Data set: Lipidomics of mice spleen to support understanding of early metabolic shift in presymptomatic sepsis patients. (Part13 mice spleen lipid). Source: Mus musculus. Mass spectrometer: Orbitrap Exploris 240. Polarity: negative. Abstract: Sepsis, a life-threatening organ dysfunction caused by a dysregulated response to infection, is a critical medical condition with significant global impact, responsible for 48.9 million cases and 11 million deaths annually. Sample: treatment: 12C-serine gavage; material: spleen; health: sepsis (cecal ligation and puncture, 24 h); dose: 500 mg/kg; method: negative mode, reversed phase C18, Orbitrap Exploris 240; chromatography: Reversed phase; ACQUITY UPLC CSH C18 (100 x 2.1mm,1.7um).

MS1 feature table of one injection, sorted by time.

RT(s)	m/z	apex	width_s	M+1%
38	262.930	1.2e5	5	-
38	456.862	1.2e5	15	-
38	296.987	1.1e5	5	-
38	293.882	9.5e4	5	-
38	300.999	9.5e4	5	-
39	339.955	5.3e5	5	24
39	228.960	4.9e5	6	10
39	342.992	4.4e5	5	27
39	225.008	4.0e5	4	-
39	205.044	1.6e5	5	-
39	373.935	1.4e5	5	-
39	329.013	1.3e5	4	-
39	479.030	1.3e5	3	-
39	398.939	1.2e5	5	-
39	521.981	1.2e5	4	-
39	313.884	1.0e5	5	-
39	297.939	1.0e5	5	-
39	232.955	9.9e4	5	-
39	315.911	9.5e4	5	-
39	289.906	7.1e5	5	13
39	365.903	7.1e5	5	17
39	535.996	6.4e5	4	35
39	301.931	6.3e5	5	9
39	282.010	5.9e5	5	-
39	283.006	5.4e5	5	-
39	459.998	5.1e5	4	34
39	384.000	5.0e5	4	35
39	385.961	4.4e5	5	18
39	224.027	3.9e5	5	-
39	225.025	2.8e5	5	-
39	325.017	2.2e5	5	-
39	251.966	1.9e5	5	-
39	241.039	1.7e5	4	-
39	254.937	1.7e5	5	-
39	349.917	1.3e5	5	-
39	361.917	1.2e5	5	-
39	297.022	1.2e5	5	-
39	431.045	1.1e5	3	-
39	357.966	1.0e5	5	-
39	388.909	9.4e4	5	-
40	219.060	4.0e5	6	17
40	355.047	1.7e5	3	-
40	319.080	1.5e5	5	-
40	242.176	1.4e5	5	-
40	247.963	1.3e5	5	-
40	255.945	1.3e5	5	-
40	369.897	1.3e5	5	-
40	327.015	1.2e5	5	-
40	265.973	1.1e5	5	-
40	327.932	9.6e4	4	-
41	610.016	1.8e5	3	57
41	253.015	1.5e5	5	-
41	293.900	1.0e5	5	-
41	371.005	9.5e4	3	-
42	321.059	1.8e5	3	-
43	219.845	4.2e5	5	-
43	221.843	3.1e5	5	-
43	341.049	2.1e5	9	-
43	441.919	1.6e5	3	-
43	407.940	1.2e5	4	-
43	257.819	1.2e5	5	-
43	229.874	1.1e5	3	-
43	255.822	1.0e5	5	-
43	210.884	1.9e5	5	-
43	400.859	1.8e5	4	-
43	469.059	1.3e5	3	-
43	461.019	1.1e5	5	-
43	398.862	1.0e5	3	-
44	304.958	2.9e5	5	-
44	261.070	2.5e5	5	-
44	203.065	2.0e5	5	-
44	259.924	1.4e5	5	-
44	212.882	1.4e5	4	-
44	248.849	9.3e4	2	-
44	315.058	7.0e5	3	21
44	269.131	6.3e5	3	-
44	295.091	5.8e5	3	22
44	267.096	5.4e5	3	-
44	267.002	4.6e5	5	-
44	488.238	4.3e5	4	-
44	373.045	3.5e5	4	-
44	299.027	2.9e5	5	-
44	502.859	2.9e5	27	-
44	379.069	2.7e5	3	-
44	269.122	2.4e5	3	-
44	203.074	2.4e5	8	-
44	269.001	2.3e5	3	-
44	293.178	2.0e5	5	-
44	353.031	1.7e5	4	-
44	201.071	1.6e5	6	-
45	661.250	6.7e5	2	-
45	529.166	6.3e5	3	-
45	421.227	6.1e5	3	-
45	203.087	5.6e5	7	-
45	824.425	5.1e5	3	-
45	339.199	4.6e5	5	23
45	449.173	4.5e5	3	-
45	351.074	4.0e5	3	-
45	395.005	3.5e5	4	-
45	487.112	3.4e5	3	-
